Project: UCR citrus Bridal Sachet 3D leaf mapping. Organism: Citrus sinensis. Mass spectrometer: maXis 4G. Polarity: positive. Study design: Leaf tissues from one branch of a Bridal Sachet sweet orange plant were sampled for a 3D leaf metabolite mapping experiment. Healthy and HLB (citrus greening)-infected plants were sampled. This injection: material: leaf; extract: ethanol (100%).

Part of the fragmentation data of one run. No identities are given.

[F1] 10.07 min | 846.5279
Abundant (50-100%) | 846.526
Less abundant (10-50%) | 807.997
Low abundance (0-10%) | 89.061 / 133.080 / 168.986 / 175.084 / 181.096 / 210.941 / 303.139 / 567.361 / 648.377 / 842.544 / 842.581 / 843.563

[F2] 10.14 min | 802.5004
Abundant (50-100%) | 802.499
Less abundant (10-50%) | 798.562
Low abundance (0-10%) | 128.953 / 159.068 / 172.064 / 199.132 / 229.101 / 287.143 / 347.168 / 376.191 / 731.443 / 773.024 / 799.557 / 800.570

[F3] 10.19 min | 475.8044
Abundant (50-100%) | 188.099 / 459.280 / 467.290
Less abundant (10-50%) | 89.057 / 133.088 / 177.113 / 199.119 / 233.181 / 265.161 / 304.191 / 309.187 / 408.746 / 411.230 / 467.780

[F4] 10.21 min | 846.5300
Abundant (50-100%) | 846.526
Less abundant (10-50%) | 89.055 / 331.171 / 842.578 / 843.586
Low abundance (0-10%) | 306.862 / 338.956 / 368.876 / 384.301 / 437.233 / 551.305 / 595.329 / 699.429 / 808.028

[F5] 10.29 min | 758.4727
Abundant (50-100%) | 758.476
Low abundance (0-10%) | 149.090 / 236.207 / 246.112 / 271.178 / 507.260 / 507.286 / 523.265 / 685.393 / 737.498 / 738.521 / 754.521 / 755.465 / 755.524

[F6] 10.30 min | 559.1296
Abundant (50-100%) | 559.130
Less abundant (10-50%) | 225.056 / 301.059 / 357.066 / 373.101
Low abundance (0-10%) | 223.062 / 224.066 / 225.049 / 226.045 / 227.038 / 299.058 / 355.061 / 371.100 / 374.097

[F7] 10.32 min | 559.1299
Abundant (50-100%) | 559.130
Less abundant (10-50%) | 373.096
Low abundance (0-10%) | 89.057 / 223.058 / 225.045 / 285.005 / 286.013 / 299.074 / 300.067 / 301.057 / 357.067 / 371.101 / 372.100 / 374.103

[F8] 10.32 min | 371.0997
Abundant (50-100%) | 355.069
Less abundant (10-50%) | 149.042 / 266.996 / 283.032 / 285.010 / 299.058 / 356.036 / 356.073 / 357.078 / 369.422 / 371.101
Low abundance (0-10%) | 75.038 / 91.051 / 191.090

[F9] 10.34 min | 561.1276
Abundant (50-100%) | 559.129
Less abundant (10-50%) | 89.057 / 133.081 / 177.108 / 277.217 / 447.259 / 559.384
Low abundance (0-10%) | 88.045 / 121.061 / 166.089 / 233.204 / 321.245 / 365.273 / 559.461

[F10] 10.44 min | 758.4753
Abundant (50-100%) | 758.476
Low abundance (0-10%) | 147.080 / 203.111 / 227.123 / 229.103 / 243.119 / 315.172 / 331.176 / 435.217 / 725.848 / 738.493 / 754.517 / 755.536 / 756.532

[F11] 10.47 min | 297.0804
Abundant (50-100%) | 225.039 / 266.995 / 283.029
Less abundant (10-50%) | 207.034 / 226.037 / 227.022 / 228.996 / 265.030 / 268.000 / 268.988 / 281.053 / 284.027 / 297.081
Low abundance (0-10%) | 250.931

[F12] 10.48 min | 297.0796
Abundant (50-100%) | 283.027
Less abundant (10-50%) | 190.997 / 225.040 / 227.022 / 265.016 / 267.000 / 281.055 / 297.084
Low abundance (0-10%) | 209.011 / 223.032 / 225.065 / 227.056 / 257.245 / 284.038

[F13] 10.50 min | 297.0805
Abundant (50-100%) | 148.981 / 265.016 / 266.997 / 281.049 / 283.036
Less abundant (10-50%) | 145.047 / 209.005 / 225.045 / 228.899 / 255.119 / 266.014 / 282.280 / 283.165 / 284.033

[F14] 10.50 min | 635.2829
Abundant (50-100%) | 635.286
Less abundant (10-50%) | 474.201 / 575.264 / 576.265
Low abundance (0-10%) | 417.165 / 431.196 / 432.194 / 433.199 / 434.181 / 446.212 / 487.207 / 547.228 / 548.280 / 607.290

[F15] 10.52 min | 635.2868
Abundant (50-100%) | 635.285
Less abundant (10-50%) | 431.139 / 459.218 / 474.209 / 475.216 / 575.267 / 576.275
Low abundance (0-10%) | 251.077 / 405.205 / 417.166 / 434.202 / 487.196 / 520.210 / 546.250

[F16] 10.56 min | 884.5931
Abundant (50-100%) | 884.594
Less abundant (10-50%) | 89.056 / 133.085 / 233.192 / 277.216 / 713.439
Low abundance (0-10%) | 148.084 / 177.086 / 303.227 / 313.278 / 461.011 / 734.380 / 801.493 / 867.560

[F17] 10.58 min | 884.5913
Abundant (50-100%) | 884.591
Less abundant (10-50%) | 89.058 / 97.072 / 161.133 / 177.108 / 179.131 / 203.126 / 233.183 / 248.042 / 277.221 / 452.822 / 662.519 / 867.560
Low abundance (0-10%) | 194.090

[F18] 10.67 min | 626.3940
Abundant (50-100%) | 626.394
Low abundance (0-10%) | 199.090 / 215.089 / 553.295 / 563.855 / 623.441

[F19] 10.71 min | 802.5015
Abundant (50-100%) | 802.501
Less abundant (10-50%) | 155.071 / 798.557
Low abundance (0-10%) | 183.072 / 199.093 / 205.149 / 215.091 / 216.092 / 227.122 / 243.108 / 244.118 / 375.198 / 729.402 / 762.422

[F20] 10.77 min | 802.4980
Abundant (50-100%) | 802.499
Low abundance (0-10%) | 166.091 / 171.081 / 185.076 / 257.133 / 271.155 / 277.210 / 287.146 / 331.165 / 391.184 / 495.230 / 587.463 / 798.543 / 799.532

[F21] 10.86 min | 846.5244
Abundant (50-100%) | 846.522
Less abundant (10-50%) | 807.999 / 842.571
Low abundance (0-10%) | 134.087 / 195.120 / 199.092 / 243.110 / 376.211 / 675.976 / 714.550 / 832.775 / 843.579 / 844.480 / 844.566

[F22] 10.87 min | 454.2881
Abundant (50-100%) | 89.056 / 451.294 / 452.288
Less abundant (10-50%) | 90.979 / 114.133 / 177.111 / 209.111 / 221.145 / 233.185 / 277.217 / 326.201 / 329.156 / 445.268 / 452.140

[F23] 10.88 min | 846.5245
Abundant (50-100%) | 846.521
Less abundant (10-50%) | 807.991
Low abundance (0-10%) | 133.096 / 215.090 / 233.197 / 243.115 / 271.154 / 297.933 / 303.131 / 331.180 / 675.974 / 790.432 / 809.049 / 842.548

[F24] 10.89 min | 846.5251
Abundant (50-100%) | 846.528
Less abundant (10-50%) | 842.585
Low abundance (0-10%) | 188.068 / 199.098 / 243.120 / 245.931 / 260.114 / 524.264 / 655.993 / 713.443 / 757.450 / 774.330 / 774.455 / 807.996

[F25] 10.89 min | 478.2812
Abundant (50-100%) | 478.281
Less abundant (10-50%) | 133.086 / 166.089 / 210.112 / 336.109 / 349.207 / 411.229 / 411.730 / 459.282 / 467.297 / 468.305 / 476.313
Low abundance (0-10%) | 248.127 / 364.190

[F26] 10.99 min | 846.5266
Abundant (50-100%) | 846.526
Less abundant (10-50%) | 808.005 / 842.569
Low abundance (0-10%) | 89.060 / 90.049 / 171.064 / 417.108 / 454.933 / 595.329 / 625.345 / 757.491 / 773.422 / 805.956 / 843.558

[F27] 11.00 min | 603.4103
Abundant (50-100%) | 603.413
Less abundant (10-50%) | 87.051 / 89.061 / 93.069 / 121.053 / 133.078 / 177.090 / 177.113 / 233.189 / 255.154 / 277.213 / 321.246 / 491.281 / 601.347

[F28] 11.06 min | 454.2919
Abundant (50-100%) | 451.293 / 452.221
Less abundant (10-50%) | 113.140 / 178.121 / 188.098 / 232.135 / 254.143 / 259.185 / 282.178 / 321.249 / 364.175 / 389.720 / 443.304 / 452.292

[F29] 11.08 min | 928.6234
Abundant (50-100%) | 928.623
Less abundant (10-50%) | 121.061 / 133.085 / 177.111 / 233.186 / 351.114 / 911.592 / 915.568
Low abundance (0-10%) | 163.094 / 165.085 / 231.184 / 343.892 / 924.003 / 925.020

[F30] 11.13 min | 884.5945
Abundant (50-100%) | 884.599
Less abundant (10-50%) | 89.059 / 147.076 / 233.186 / 277.210 / 867.591 / 868.577
Low abundance (0-10%) | 121.063 / 133.085 / 177.124 / 198.043 / 456.114 / 713.432 / 871.529

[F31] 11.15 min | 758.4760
Abundant (50-100%) | 758.474
Low abundance (0-10%) | 155.064 / 232.089 / 246.113 / 391.198 / 419.225 / 435.223 / 507.275 / 523.269 / 685.377 / 754.521 / 755.459 / 755.531 / 756.550

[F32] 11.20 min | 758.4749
Abundant (50-100%) | 758.474
Low abundance (0-10%) | 89.058 / 232.090 / 243.118 / 277.210 / 287.139 / 331.169 / 391.193 / 435.225 / 507.275 / 523.265 / 685.368 / 754.517 / 755.519

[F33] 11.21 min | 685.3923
Abundant (50-100%) | 685.390
Less abundant (10-50%) | 683.398
Low abundance (0-10%) | 214.134 / 264.931 / 291.205 / 313.187 / 353.281 / 383.145 / 474.104 / 502.061 / 526.330 / 547.058 / 617.276 / 683.333

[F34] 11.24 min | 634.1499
Abundant (50-100%) | 634.150
Less abundant (10-50%) | 227.039 / 372.098 / 373.101
Low abundance (0-10%) | 224.062 / 287.003 / 299.067 / 301.057 / 356.076 / 358.069 / 361.029 / 374.109 / 375.060 / 375.086

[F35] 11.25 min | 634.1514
Abundant (50-100%) | 634.151
Less abundant (10-50%) | 225.040 / 301.056 / 357.066 / 373.095 / 374.100
Low abundance (0-10%) | 223.062 / 226.041 / 299.061 / 300.059 / 355.068 / 356.070 / 358.069 / 359.058

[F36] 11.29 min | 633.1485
Abundant (50-100%) | 633.149
Less abundant (10-50%) | 227.035 / 301.055 / 357.063 / 361.022 / 373.096 / 374.100
Low abundance (0-10%) | 133.089 / 184.886 / 225.060 / 270.969 / 355.065 / 371.099 / 372.096

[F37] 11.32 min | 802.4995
Abundant (50-100%) | 802.501
Less abundant (10-50%) | 798.543
Low abundance (0-10%) | 133.083 / 171.057 / 232.087 / 234.196 / 243.115 / 287.137 / 375.207 / 463.247 / 551.307 / 729.405 / 730.403 / 799.547

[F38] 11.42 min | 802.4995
Abundant (50-100%) | 802.503
Less abundant (10-50%) | 798.549
Low abundance (0-10%) | 155.066 / 218.072 / 287.148 / 375.195 / 486.309 / 523.270 / 551.298 / 568.298 / 782.520 / 798.599 / 799.520 / 799.563

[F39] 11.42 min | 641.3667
Abundant (50-100%) | 641.372
Less abundant (10-50%) | 115.073 / 639.381
Low abundance (0-10%) | 167.053 / 221.137 / 245.096 / 252.876 / 267.158 / 320.842 / 351.242 / 362.830 / 470.011 / 639.062 / 639.259

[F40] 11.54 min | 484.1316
Abundant (50-100%) | 471.328
Less abundant (10-50%) | 89.057 / 133.087 / 165.090 / 233.188 / 277.214 / 359.207 / 481.253 / 481.282 / 484.138
Low abundance (0-10%) | 121.066 / 147.077 / 177.109 / 482.272

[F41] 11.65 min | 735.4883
Abundant (50-100%) | 133.079 / 177.109 / 277.216 / 669.422 / 735.490
Less abundant (10-50%) | 113.130 / 131.060 / 137.063 / 185.051 / 233.188 / 280.150 / 303.230 / 322.245 / 623.374

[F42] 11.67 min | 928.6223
Abundant (50-100%) | 233.191 / 928.628
Less abundant (10-50%) | 89.061 / 90.063 / 133.087 / 176.097 / 184.894 / 240.082 / 277.213 / 321.258 / 360.928 / 757.476 / 758.481 / 801.504

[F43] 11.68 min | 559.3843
Abundant (50-100%) | 133.088 / 177.111 / 233.188
Less abundant (10-50%) | 121.064 / 147.078 / 165.088 / 250.184 / 277.212 / 304.053 / 409.297 / 447.254 / 471.322 / 516.352 / 552.860

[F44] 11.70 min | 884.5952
Abundant (50-100%) | 884.594
Less abundant (10-50%) | 89.059 / 133.085 / 233.190 / 278.222 / 713.451
Low abundance (0-10%) | 87.041 / 177.111 / 277.217 / 463.253 / 485.309 / 714.444 / 757.493 / 867.499

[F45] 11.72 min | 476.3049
Abundant (50-100%) | 119.084 / 177.106 / 411.228 / 459.314 / 467.291 / 468.295 / 476.300
Less abundant (10-50%) | 209.113 / 233.183 / 331.178 / 363.182 / 370.233 / 370.751 / 459.270

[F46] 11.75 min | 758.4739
Abundant (50-100%) | 758.469
Low abundance (0-10%) | 139.068 / 171.063 / 216.092 / 227.121 / 234.193 / 271.152 / 331.168 / 347.161 / 435.219 / 523.266 / 685.365 / 754.507 / 755.531

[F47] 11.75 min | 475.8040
Abundant (50-100%) | 89.059 / 464.805
Less abundant (10-50%) | 87.041 / 113.135 / 133.087 / 165.091 / 221.137 / 254.141 / 262.864 / 277.214 / 411.223 / 459.276 / 467.798 / 475.802

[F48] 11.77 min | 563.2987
Abundant (50-100%) | 563.300
Less abundant (10-50%) | 435.250 / 447.210
Low abundance (0-10%) | 121.060 / 133.083 / 135.092 / 419.218 / 433.203 / 434.240 / 461.230 / 535.303 / 536.294 / 560.372 / 561.374

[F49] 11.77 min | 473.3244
Abundant (50-100%) | 89.060 / 133.084 / 359.209 / 408.750
Less abundant (10-50%) | 121.064 / 177.112 / 277.216 / 298.160 / 315.186 / 409.250 / 464.823 / 467.283 / 471.332 / 473.331

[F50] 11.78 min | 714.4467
Abundant (50-100%) | 714.448
Low abundance (0-10%) | 171.061 / 199.097 / 287.144 / 391.193 / 641.353 / 710.497 / 711.509

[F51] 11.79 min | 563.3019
Abundant (50-100%) | 563.299
Less abundant (10-50%) | 405.208 / 435.247 / 447.214 / 535.306 / 555.351 / 560.381 / 561.377
Low abundance (0-10%) | 89.056 / 133.083 / 209.112 / 323.751 / 419.226 / 433.244

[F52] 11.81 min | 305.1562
Abundant (50-100%) | 305.155
Low abundance (0-10%) | 80.945 / 114.920 / 141.103 / 162.916 / 174.065 / 262.979 / 286.823 / 287.145 / 303.142

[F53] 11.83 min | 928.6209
Abundant (50-100%) | 926.652 / 928.616
Less abundant (10-50%) | 89.062 / 90.977 / 135.078 / 163.125 / 165.093 / 209.121 / 233.189 / 244.999 / 757.481 / 758.441 / 912.597 / 926.016

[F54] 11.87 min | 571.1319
Abundant (50-100%) | 571.126
Less abundant (10-50%) | 89.059 / 121.068 / 133.084 / 147.077 / 165.088 / 233.186 / 277.215 / 299.062 / 447.253 / 505.105 / 506.106 / 559.384 / 569.308

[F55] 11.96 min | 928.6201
Abundant (50-100%) | 928.627
Less abundant (10-50%) | 89.059 / 121.071 / 133.085 / 134.095 / 147.077 / 277.215 / 287.144 / 595.337 / 731.788 / 757.462 / 758.472 / 911.580 / 923.996

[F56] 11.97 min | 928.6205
Abundant (50-100%) | 928.620
Less abundant (10-50%) | 89.059 / 233.188 / 234.186 / 277.215 / 757.470 / 758.467 / 924.012 / 926.681
Low abundance (0-10%) | 133.091 / 135.080 / 177.126 / 260.123 / 735.408

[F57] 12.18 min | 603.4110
Abundant (50-100%) | 133.083 / 277.217 / 603.417
Less abundant (10-50%) | 89.059 / 209.116 / 232.133 / 233.186 / 265.172 / 271.144 / 309.188 / 321.239 / 400.753 / 596.887 / 601.487

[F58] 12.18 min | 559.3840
Abundant (50-100%) | 133.086 / 559.387
Less abundant (10-50%) | 89.060 / 121.065 / 165.086 / 177.110 / 209.116 / 233.186 / 243.151 / 277.217 / 309.196 / 343.763 / 447.250 / 552.863

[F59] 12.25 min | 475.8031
Abundant (50-100%) | 133.085
Less abundant (10-50%) | 199.126 / 210.115 / 232.134 / 233.185 / 233.219 / 277.216 / 411.226 / 411.722 / 459.275 / 465.319 / 467.291 / 473.321 / 475.801

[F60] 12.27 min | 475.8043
Abundant (50-100%) | 459.271 / 464.809
Less abundant (10-50%) | 188.100 / 210.115 / 265.160 / 304.190 / 348.713 / 363.178 / 411.237 / 465.317 / 465.366 / 467.294 / 467.796 / 475.808
